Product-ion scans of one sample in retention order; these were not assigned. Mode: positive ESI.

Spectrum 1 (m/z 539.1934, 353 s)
89.0615|9.2
178.1017|5.9
207.1004|10.9
208.1077|6.2
269.1437|5.2
279.1144|5.3
281.1307|6.3
293.2045|8.2
307.2238|5.3
337.0948|9.2
353.2375|5.6
354.2346|6.4
410.2345|6.8
521.3386|5.6
521.4217|8.5
521.4603|9.1
522.3208|5.7
522.4456|7.1
523.3579|5.3
536.2877|6.0
537.3192|14.6
539.1904|100.0

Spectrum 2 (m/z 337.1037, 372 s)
107.0827|4.0
146.1072|2.5
161.1324|2.2
163.0528|2.6
171.0937|2.2
171.1195|2.8
205.0796|2.5
207.1733|2.1
215.1832|2.0
221.1077|2.1
234.2217|2.1
239.1695|2.1
243.1268|2.0
243.2143|3.2
251.1518|2.7
261.2162|5.7
277.2217|4.2
319.1457|2.2
321.2118|10.3
321.2435|11.2
335.2512|4.6
337.1006|100.0

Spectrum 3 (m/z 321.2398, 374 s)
93.0693|4.1
95.0459|4.2
95.0852|8.3
97.1030|9.7
119.0957|4.3
151.0757|3.7
163.1470|3.8
165.1207|4.3
171.1005|4.6
176.1124|4.6
197.1300|4.8
197.1586|4.3
252.1727|3.7
259.2434|4.0
275.1340|4.6
275.2421|4.3
278.0370|4.6
281.2527|10.4
303.2247|3.9
305.1159|3.5
305.2371|3.8
321.2366|100.0

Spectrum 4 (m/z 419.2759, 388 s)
85.1032|1.4
105.0369|1.4
139.1085|1.1
163.0791|11.2
164.0763|2.5
165.0685|1.2
179.1843|1.3
180.0474|1.5
195.1711|1.3
207.0440|1.1
231.0864|1.2
239.1433|3.1
265.2422|1.1
278.2203|1.1
293.1249|2.3
294.1373|1.0
333.1732|2.2
358.2200|1.2
400.2406|1.4
401.1857|1.3
417.2354|1.2
419.2764|100.0

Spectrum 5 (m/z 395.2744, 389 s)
149.1395|3.1
153.0551|16.3
154.0674|3.0
167.0678|3.5
195.0960|4.0
201.1538|3.1
225.1098|6.8
231.2132|3.2
239.1273|6.2
265.1513|3.9
267.1538|3.4
271.1264|4.2
271.1565|5.4
279.1594|26.5
280.1662|9.2
293.1742|5.3
355.1969|2.9
357.2354|3.7
377.2686|7.5
377.3230|6.1
393.2366|5.7
395.2763|100.0

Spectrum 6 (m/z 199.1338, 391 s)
83.0380|15.4
87.0188|17.5
87.0474|14.6
158.9635|19.0
163.1444|18.5
181.1265|18.5
181.1612|28.5
199.1333|100.0

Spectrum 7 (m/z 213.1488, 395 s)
91.0600|9.0
150.0578|14.2
155.1071|7.7
177.1019|10.1
213.1523|100.0

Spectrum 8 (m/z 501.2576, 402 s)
95.0875|2.2
121.0680|3.1
145.1002|2.2
215.0384|6.2
240.9846|1.7
280.2129|1.8
311.2101|1.9
314.0106|2.1
339.3082|2.0
345.0937|2.1
345.1316|2.3
371.1207|6.4
399.1902|2.8
401.1825|2.1
427.0988|2.1
427.1917|3.3
445.1930|6.5
446.1956|2.0
453.2640|2.0
481.3479|1.8
498.3465|1.7
501.2572|100.0

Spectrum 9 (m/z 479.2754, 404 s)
111.1209|13.2
133.0833|23.4
136.9983|12.1
173.1193|16.8
177.1183|30.3
191.0089|20.6
219.0022|100.0
237.0050|32.2
275.0747|19.6
276.0719|15.1
283.1775|21.8
293.0798|17.3
294.0840|15.1
346.2449|13.0
349.1421|55.5
405.1851|14.7
406.2180|13.3
423.2148|15.6
445.2608|17.5
465.3794|77.0
477.3243|51.0
479.2738|80.8

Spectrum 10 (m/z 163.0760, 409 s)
105.0361|33.7
163.0728|100.0

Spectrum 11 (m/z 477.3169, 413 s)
183.0962|12.6
184.0999|9.4
201.1605|8.4
207.0954|12.5
221.1184|9.4
231.1127|8.2
233.0803|8.4
247.1356|34.4
248.1388|20.7
260.2086|7.6
313.2825|8.5
317.1897|15.1
317.2191|8.9
335.2186|57.3
336.2255|16.9
349.1599|7.4
361.1844|10.6
367.1954|10.6
405.1889|11.0
405.2150|13.1
475.3144|16.9
477.3180|100.0

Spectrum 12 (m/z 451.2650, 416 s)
95.0881|5.7
117.0725|5.4
119.0835|5.1
125.1319|5.3
151.1140|6.2
175.1168|5.2
179.0676|7.1
187.0622|5.1
196.1639|5.5
207.0915|7.5
229.0694|5.9
231.1167|6.5
272.1610|5.5
281.1558|6.5
289.2553|5.4
315.2207|5.6
435.3090|7.1
435.3539|12.2
449.2463|12.6
449.2973|12.1
449.3334|13.7
451.2667|100.0

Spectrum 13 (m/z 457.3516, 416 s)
99.0772|4.5
107.0829|3.9
122.1018|3.2
123.1041|3.4
133.0848|7.7
143.1086|3.3
187.1019|3.2
193.2016|4.6
195.1061|3.2
211.2095|24.1
229.2143|16.0
231.1711|4.3
247.2322|7.0
261.1058|3.2
291.1581|3.8
317.1835|3.5
341.2637|4.1
420.1086|3.6
437.3128|3.3
441.3379|3.6
455.2922|4.2
457.3475|100.0

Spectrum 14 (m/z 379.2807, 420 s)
89.0638|2.0
116.0714|2.8
123.0434|2.1
125.0970|2.9
133.0843|5.8
140.0657|3.2
159.1168|2.3
177.1071|4.1
195.0837|2.6
195.1270|22.0
201.1539|2.0
264.2329|2.4
283.1688|1.8
309.2349|2.0
311.2612|2.8
339.1886|1.8
359.2649|3.2
359.3062|2.1
363.2873|2.3
363.3457|2.0
377.3246|13.5
379.2830|100.0

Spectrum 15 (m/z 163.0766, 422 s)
105.0363|100.0

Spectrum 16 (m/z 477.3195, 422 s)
123.0794|10.5
161.1373|3.9
165.0873|4.2
167.0665|6.8
182.0620|3.3
183.1009|38.2
247.1287|34.5
248.1292|4.7
262.1606|3.2
283.1674|5.1
301.2225|3.3
317.2048|7.0
318.2013|4.9
333.1965|3.1
335.2177|100.0
336.2211|17.5
417.2729|5.0
459.3104|5.0
474.2793|3.3
475.2879|7.7
475.3363|5.9
477.3177|79.9

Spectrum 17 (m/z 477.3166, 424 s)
167.1483|5.8
175.1112|9.0
183.0996|36.9
195.1024|7.3
221.1127|30.5
222.1121|6.7
225.7740|6.4
247.1280|23.4
249.1512|17.7
263.1642|6.6
271.2346|6.7
283.1746|10.0
317.2108|12.2
318.1895|5.8
319.2197|8.1
335.2199|100.0
336.2231|22.1
337.2330|7.0
417.2799|13.7
475.2570|8.1
475.2941|18.1
477.3175|94.6

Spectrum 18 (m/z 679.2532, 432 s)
195.0974|4.1
221.1107|4.0
267.1028|4.5
267.1610|3.5
319.2218|4.6
337.1039|40.6
338.1084|9.2
349.2664|5.0
365.0376|3.1
365.1335|100.0
366.1386|27.3
676.4598|3.2
677.3907|9.3
677.4755|60.7

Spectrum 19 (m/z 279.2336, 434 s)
93.0714|37.5
95.0825|46.1
109.1047|52.3
114.0938|50.8
123.1189|100.0
125.0957|42.2
137.1213|91.4
137.1400|83.6
153.0883|49.2
163.1462|53.9
165.1160|52.3
178.0251|39.1
180.1497|39.8
192.0674|34.4
195.1446|35.2
205.1640|32.8
209.1577|43.8
223.1558|39.8
223.1802|37.5
233.2223|37.5
237.1807|35.9
243.2248|34.4

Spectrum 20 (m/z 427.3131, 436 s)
95.0878|24.0
99.0441|10.8
153.0974|13.0
163.0592|10.6
187.1058|13.2
197.1328|12.6
199.1358|12.6
227.1267|12.8
241.1791|20.1
262.2244|10.8
265.0536|11.3
265.1989|13.0
271.2214|13.8
283.1708|17.1
297.2031|10.8
303.1990|13.2
309.2591|12.1
326.2411|11.9
340.2673|13.2
388.1866|11.2
409.3134|11.3
427.3143|100.0

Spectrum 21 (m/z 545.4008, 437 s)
87.0702|1.8
124.1217|1.8
205.1992|1.6
209.1088|1.7
215.1345|1.8
229.2048|2.4
233.1211|2.5
235.1231|2.0
237.0049|1.9
261.1186|2.8
261.1980|1.6
264.1275|1.7
273.1315|2.1
275.1659|2.2
319.2119|1.6
337.1060|12.7
509.3951|1.8
529.3648|1.9
542.3732|2.4
543.3079|3.6
543.4232|2.0
545.4014|100.0

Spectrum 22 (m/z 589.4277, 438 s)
211.1418|7.9
226.1741|9.2
227.1068|8.4
227.1297|15.1
233.0789|22.8
263.1733|8.4
293.2154|12.3
295.2121|15.9
295.2338|14.1
337.1071|9.1
339.2922|8.1
340.3040|8.9
395.2007|8.9
411.3533|11.8
411.3811|13.7
531.2272|8.5
586.3492|10.7
587.2119|10.5
587.2393|7.8
587.3177|27.5
587.4418|8.5
589.4351|100.0

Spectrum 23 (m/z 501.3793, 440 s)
135.1147|4.0
164.0398|3.8
171.0981|4.2
173.1175|4.1
223.1340|4.7
227.1257|14.6
245.1407|23.0
246.1239|4.5
263.1934|4.3
297.2750|4.1
311.2596|13.2
312.2550|8.9
439.3166|5.1
481.3031|3.6
481.3513|6.3
481.3805|5.5
482.3585|7.4
485.2720|4.5
498.2849|8.6
499.2849|5.9
499.3198|3.9
501.3737|100.0

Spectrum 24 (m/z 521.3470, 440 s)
95.0807|17.2
105.0568|17.4
145.0663|15.8
187.1170|17.8
188.1023|14.7
209.1273|18.5
209.1617|17.4
211.0926|18.7
213.1271|14.5
225.0800|14.3
229.1415|15.1
245.2044|14.3
261.2232|14.7
267.1252|14.0
275.1972|14.7
285.2397|15.1
291.2081|16.9
421.2430|21.2
519.2989|34.7
519.3306|26.7
519.3900|17.4
521.3435|100.0

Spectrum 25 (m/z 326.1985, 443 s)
87.0464|100.0
95.0858|62.8
97.0683|57.7
97.0988|67.9
138.0922|61.5
141.1062|73.1
147.1160|76.9
155.0852|61.5
163.1476|62.8
187.1391|62.8
199.1772|69.2
201.2101|57.7
208.1440|64.1
211.1620|83.3
219.1661|66.7
225.1586|62.8
244.7793|64.1
269.1148|50.0
269.1371|89.7
284.2151|67.9
307.2691|53.8
308.2682|51.3

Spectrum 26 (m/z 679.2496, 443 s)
123.1151|3.6
175.1169|3.6
207.1116|3.0
235.1137|3.2
267.1187|5.6
281.1019|3.1
325.1979|3.5
335.2181|4.0
337.1044|46.9
338.1078|14.9
352.2570|3.9
353.2613|3.3
360.2572|3.0
365.1344|100.0
366.1354|27.7
367.1602|3.2
369.3057|3.3
661.4637|3.2
677.2206|4.6
677.3619|3.5
677.4412|7.3

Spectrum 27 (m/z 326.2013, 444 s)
95.0759|86.6
99.0441|46.3
152.1246|39.0
155.0954|50.0
167.1083|68.3
173.1319|100.0
177.1324|68.3
185.1546|53.7
193.1268|61.0
193.1903|41.4
223.1726|57.3
225.1875|58.5
243.1655|87.8
251.2287|43.9
254.1381|65.9
280.2485|41.4
284.2871|51.2
307.2611|96.3
308.1960|54.9
308.2639|58.5
309.2391|39.0
323.2436|43.9

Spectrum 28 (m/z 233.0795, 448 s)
95.0728|5.3
197.1214|2.8
201.0000|3.0
203.0200|4.0
214.1480|5.7
214.1786|5.4
230.8419|3.6
233.0790|100.0

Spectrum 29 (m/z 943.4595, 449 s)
259.0348|6.0
315.0944|14.6
316.0996|3.6
499.2414|4.1
527.2444|4.7
545.2427|3.8
601.2084|7.0
601.3111|100.0
602.2120|3.2
602.3134|30.9
603.3192|6.7

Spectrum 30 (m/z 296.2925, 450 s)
97.0573|26.2
121.0983|18.8
137.1368|19.6
138.1454|32.1
152.1185|18.1
159.1061|24.0
173.1138|19.2
177.0900|15.9
177.1254|22.1
177.1627|15.9
179.1667|16.6
189.1114|22.9
190.1055|21.0
212.0738|18.4
212.1992|21.4
221.1060|18.1
221.2312|34.3
240.2333|22.9
277.2166|100.0
278.2169|42.1
279.2292|55.0
296.2936|94.8

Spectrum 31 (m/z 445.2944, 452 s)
147.1168|4.0
179.0721|3.8
198.0967|3.5
209.1282|3.8
245.1554|3.5
259.0376|5.1
267.9162|3.7
273.7506|4.1
283.2635|3.5
287.1865|3.3
301.1535|5.5
301.2130|100.0
302.1649|5.0
302.2176|25.1
315.0844|3.5
389.1671|4.2
407.2961|3.8
427.3480|5.9
428.2571|4.4
428.3463|3.9
443.3391|17.3
445.2957|24.6

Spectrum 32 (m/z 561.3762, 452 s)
173.0870|25.0
207.1386|75.3
221.1175|24.0
221.2728|26.7
229.1367|31.2
249.1448|100.0
250.1535|44.4
261.1233|42.7
265.1513|30.9
267.1431|70.8
267.1616|76.3
269.1779|24.6
285.1495|30.5
298.1278|37.1
299.1446|29.9
325.1965|35.0
335.2189|80.9
540.3961|25.0
559.3156|30.5
559.3674|87.1
559.4034|44.4
559.4603|25.7

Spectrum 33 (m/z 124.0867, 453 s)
97.0692|6.7
124.0872|100.0

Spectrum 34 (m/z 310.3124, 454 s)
91.0450|70.2
95.0832|70.2
97.0571|59.7
99.0805|100.0
107.0478|47.8
109.0902|80.6
111.1251|73.2
125.1004|82.1
127.1188|85.1
139.0836|56.7
163.1416|65.7
165.0896|73.2
181.0949|71.7
201.0456|67.2
207.1727|79.1
267.1507|37.3
291.1865|55.2
293.2119|92.5
294.2189|40.3

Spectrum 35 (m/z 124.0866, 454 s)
122.6957|10.2
124.0875|100.0
124.3568|3.1

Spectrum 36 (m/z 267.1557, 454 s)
99.0786|9.3
125.0960|7.0
149.0672|7.3
171.1199|8.2
173.0908|8.0
198.0833|1.8
207.1238|4.2
209.1000|8.3
210.9574|2.7
249.1369|3.3
265.1427|7.4
267.1538|100.0

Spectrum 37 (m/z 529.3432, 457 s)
177.0491|21.2
179.0704|35.3
205.0527|11.8
207.0662|12.2
223.0598|45.8
224.0629|16.2
241.0689|13.3
251.0563|100.0
269.0667|25.6
279.1260|13.2
297.1320|9.7
307.1181|13.1
313.2772|9.7
325.1309|95.7
326.1231|21.1
353.1815|9.0
381.1194|10.0
381.1895|98.7
382.1645|11.3
382.1947|21.5
455.2671|11.3
529.3453|61.5

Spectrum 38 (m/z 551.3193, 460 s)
95.0508|8.3
101.0624|21.1
117.0890|8.5
221.0626|9.8
237.1181|9.8
239.1521|9.2
240.1611|8.5
251.1278|11.8
253.1808|19.0
266.0988|9.6
269.1769|9.9
281.1717|8.5
307.1563|9.3
337.1047|8.0
337.2830|14.3
378.2791|9.3
433.2585|8.3
439.1941|12.1
462.2386|9.2
535.3794|9.4
549.3621|43.3
551.3118|100.0

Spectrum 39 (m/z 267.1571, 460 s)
111.0781|100.0
191.1201|89.8
210.1038|58.0
212.1368|58.0
245.0461|58.0
249.1384|47.8
251.2404|68.1

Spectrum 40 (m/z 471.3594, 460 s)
97.0500|4.7
109.0909|7.0
163.1520|6.1
175.1313|4.9
181.0767|5.8
194.1149|4.7
207.1379|5.4
217.1903|5.8
227.1068|4.8
241.1222|4.8
261.1109|10.8
336.1995|4.6
339.1876|4.8
390.2670|5.1
407.3108|6.8
425.2823|5.3
451.2760|8.2
455.3495|7.2
469.2942|7.8
469.3778|8.0
469.4103|5.3
471.3626|100.0

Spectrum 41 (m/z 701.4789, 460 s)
91.0318|8.6
107.0847|7.5
174.9920|7.4
223.1889|7.3
229.1366|11.0
252.1532|7.8
261.2095|7.3
263.0664|7.2
287.1208|7.8
305.1259|7.5
317.1655|7.1
335.2123|8.5
337.0790|11.3
372.3036|7.7
393.2210|7.2
417.2033|8.5
419.2260|8.5
496.1847|7.6
699.3250|12.3
699.4127|8.2
699.4623|23.3
701.4722|100.0

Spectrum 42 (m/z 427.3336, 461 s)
109.0977|8.6
121.0994|7.4
135.1142|7.5
139.1106|8.2
169.1245|8.7
180.9637|9.5
182.9935|8.6
189.1101|8.5
201.1328|7.7
205.1950|14.4
213.1566|7.7
241.1856|10.6
254.1711|9.5
271.1782|8.2
271.2107|8.9
287.2079|7.5
309.2368|7.9
310.1971|8.1
325.0280|9.0
394.3259|9.3
425.3459|23.7
427.3381|100.0

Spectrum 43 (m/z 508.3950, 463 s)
97.0906|6.8
98.0618|6.9
99.0727|6.7
109.1062|9.4
112.0770|10.8
133.0944|6.6
153.1191|6.4
194.1559|100.0
195.1580|28.8
210.1120|7.2
211.1546|6.5
213.1435|24.9
214.1538|7.1
221.1400|6.5
229.1395|7.4
277.2194|14.6
279.2415|8.0
305.1907|6.9
491.4059|6.8
493.2985|7.3
506.3126|6.6
508.3982|22.4

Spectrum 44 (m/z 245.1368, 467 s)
124.0913|46.5
163.1423|100.0
189.0742|12.8
202.1066|69.8
211.1293|44.2
219.2132|38.4
227.1343|41.9

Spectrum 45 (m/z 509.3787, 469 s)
95.0853|4.6
97.0135|4.2
97.0989|5.4
125.0501|4.3
139.1315|5.4
185.1235|5.2
189.1133|5.6
194.1479|4.0
213.1465|17.1
227.1276|16.3
229.1340|4.6
242.1738|5.1
277.1575|4.6
314.2484|4.3
335.2703|7.0
337.2785|8.0
399.3339|4.5
466.3571|4.6
489.3404|5.3
507.3404|10.0
507.3788|6.8
509.3776|100.0

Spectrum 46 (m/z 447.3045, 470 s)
143.0175|4.4
157.1049|4.5
167.0619|7.7
168.0432|6.1
179.0705|5.4
217.1456|4.7
256.1591|4.5
275.2015|8.2
303.2270|100.0
303.2865|4.7
304.2206|14.9
311.2106|4.5
315.0987|4.8
391.2701|4.5
409.3453|4.5
428.3625|5.2
429.3447|7.0
444.3466|5.1
445.2366|28.5
445.3206|10.2
445.3625|8.2
447.3068|25.4

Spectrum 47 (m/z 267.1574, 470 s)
83.0814|6.6
95.0868|6.8
155.0431|5.4
247.2185|8.5
248.2399|10.1
249.1145|10.7
251.1979|11.7
265.1466|6.5
267.1555|100.0

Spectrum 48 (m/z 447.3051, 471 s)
123.1123|5.3
167.0697|13.6
175.1575|5.0
177.0889|7.0
180.1494|5.3
195.1106|5.6
233.0941|6.7
252.1751|4.6
261.2607|5.0
301.2130|7.0
303.1510|4.8
303.2267|100.0
304.2093|12.5
304.2340|19.6
305.2386|7.0
389.1809|4.6
423.9314|4.6
428.3276|6.0
444.3551|8.6
445.2282|32.4
445.2766|7.0
445.3435|9.5

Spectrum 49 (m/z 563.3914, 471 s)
179.0635|16.4
207.1349|95.5
208.1333|16.1
225.1495|23.2
249.1462|17.7
251.1284|38.2
261.0697|13.7
265.2492|14.0
266.1511|28.5
267.1539|28.9
269.1714|17.1
279.1321|12.8
283.2693|32.2
290.1798|14.2
298.0727|12.6
298.1337|37.2
307.1868|25.1
349.2349|13.0
375.2187|14.2
561.3518|33.2
561.4039|29.9
563.3919|100.0

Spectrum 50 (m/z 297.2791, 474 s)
109.0982|46.7
137.0876|22.0
167.1024|28.0
189.1113|37.3
190.1075|30.0
192.1843|40.0
195.0990|33.3
201.1674|32.0
215.1909|30.0
219.1276|13.3
229.1636|38.0
243.1615|14.7
257.2390|36.7
277.2150|39.3
279.2311|100.0

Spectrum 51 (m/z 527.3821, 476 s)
151.1086|59.1
173.1332|45.3
186.1347|42.0
189.1169|64.6
201.1505|47.5
227.1144|66.8
227.1348|57.5
245.1401|100.0
258.1789|39.8
269.1371|59.1
277.2079|68.0
283.2444|43.7
323.2668|52.0
339.2790|49.7
449.3552|86.2
467.3418|68.5
507.3494|48.1
509.3359|52.0
509.3740|59.7
524.4216|41.4
525.3666|49.7
525.3987|64.1

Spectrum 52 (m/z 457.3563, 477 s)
126.1003|13.1
173.0863|26.0
223.2102|12.2
229.1004|21.2
229.1469|100.0
230.1577|16.1
269.0721|14.3
269.2463|68.8
270.2467|27.6
285.2199|12.2
323.2932|24.1
324.2680|12.2
325.1180|17.9
341.3050|12.2
427.3634|27.1
437.3314|12.6
438.3392|14.3
439.2903|15.2
439.3518|13.3
455.3222|21.2
455.3543|23.9
457.3598|15.4

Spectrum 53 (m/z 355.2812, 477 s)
179.1230|13.2
199.1358|22.6
213.1091|14.3
222.0594|11.6
245.1232|11.6
247.2552|11.3
267.2790|12.7
279.2368|8.8
313.2937|11.0
319.2620|3.3
324.1698|9.4
331.2808|25.1
331.3099|36.9
332.2997|14.1
341.3032|13.2
351.0485|3.6
355.2789|100.0

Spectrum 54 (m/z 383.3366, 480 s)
95.0486|17.0
104.0917|16.2
129.0602|18.6
135.0991|16.5
139.1487|15.0
147.1149|15.2
155.1006|12.9
173.1316|16.5
175.1542|17.3
176.1171|20.9
206.1940|13.9
214.1322|25.3
227.1677|20.4
253.1823|26.3
257.1237|15.5
257.2270|13.4
281.2353|17.8
327.3059|13.9
360.1493|13.7
365.3342|15.2
367.3191|16.0
383.3312|100.0

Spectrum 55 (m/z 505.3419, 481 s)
121.0716|16.3
125.1047|14.1
173.1298|13.1
183.1161|20.4
187.0648|13.1
211.0925|16.3
213.1490|13.6
222.1522|14.1
224.1515|18.5
247.2122|13.1
261.2319|14.1
275.2037|19.0
295.2271|15.6
297.2782|12.4
313.2544|14.8
361.2748|100.0
362.2758|28.2
366.2679|15.3
403.3448|13.1
502.8354|15.6
503.3044|16.6
503.3745|36.7

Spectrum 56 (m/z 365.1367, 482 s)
107.0775|1.3
111.1104|1.7
133.1002|2.7
147.1127|2.4
151.0728|1.7
156.0151|1.1
175.1414|1.5
183.1013|1.3
183.7992|1.1
198.1281|1.3
213.1668|1.0
239.1796|0.9
243.0964|4.1
273.2560|1.5
275.1903|1.5
277.2195|2.0
289.2567|1.0
322.9977|0.9
331.3493|1.3
347.2907|1.0
363.2852|17.6
365.1363|100.0

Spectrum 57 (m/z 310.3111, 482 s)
91.0560|47.0
131.0972|35.9
142.1132|53.0
149.1366|35.1
165.0000|44.5
169.1268|21.4
184.1681|49.6
211.1364|34.2
227.2274|35.1
256.2657|23.9
268.2768|100.0
276.1985|19.7
293.1021|65.0
293.2148|29.1
308.1121|34.2
308.1682|45.3
308.6763|15.4

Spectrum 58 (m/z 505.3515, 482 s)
118.0760|6.3
119.0770|6.3
137.0607|6.1
159.1140|5.8
163.1472|8.9
177.1113|8.9
185.1129|5.8
213.1458|8.2
225.1115|6.9
231.2136|8.0
261.2329|7.0
293.2380|7.8
295.1958|7.3
299.2296|8.2
311.2026|6.7
361.2321|11.1
361.2676|31.4
362.2814|13.0
384.2896|6.0
503.2741|6.4
503.3395|22.9
505.3531|100.0

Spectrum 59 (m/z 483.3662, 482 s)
98.1034|12.1
123.0794|8.8
135.1146|9.3
161.1339|10.2
171.1061|13.8
175.1381|8.9
189.1099|12.2
191.0986|10.7
193.0540|9.3
201.1187|9.6
209.1132|12.8
211.1341|10.6
212.1163|10.3
229.1422|100.0
230.1516|18.4
251.1786|7.9
295.2621|70.1
296.2579|20.2
313.2621|11.1
465.2422|7.6
465.3554|42.7
466.3533|20.3

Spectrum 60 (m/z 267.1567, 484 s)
151.1135|12.0
209.1156|7.6
267.1558|100.0

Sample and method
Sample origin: Homo sapiens
Mass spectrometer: maXis
Preparation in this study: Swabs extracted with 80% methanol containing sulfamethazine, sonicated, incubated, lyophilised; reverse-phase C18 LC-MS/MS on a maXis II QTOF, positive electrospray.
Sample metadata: method: reverse phase C18, positive ESI, maXis II; clinical group: deceased; treatment: decomposition of donor body outdoors; extract: 80% methanol; material: skin swab
Title: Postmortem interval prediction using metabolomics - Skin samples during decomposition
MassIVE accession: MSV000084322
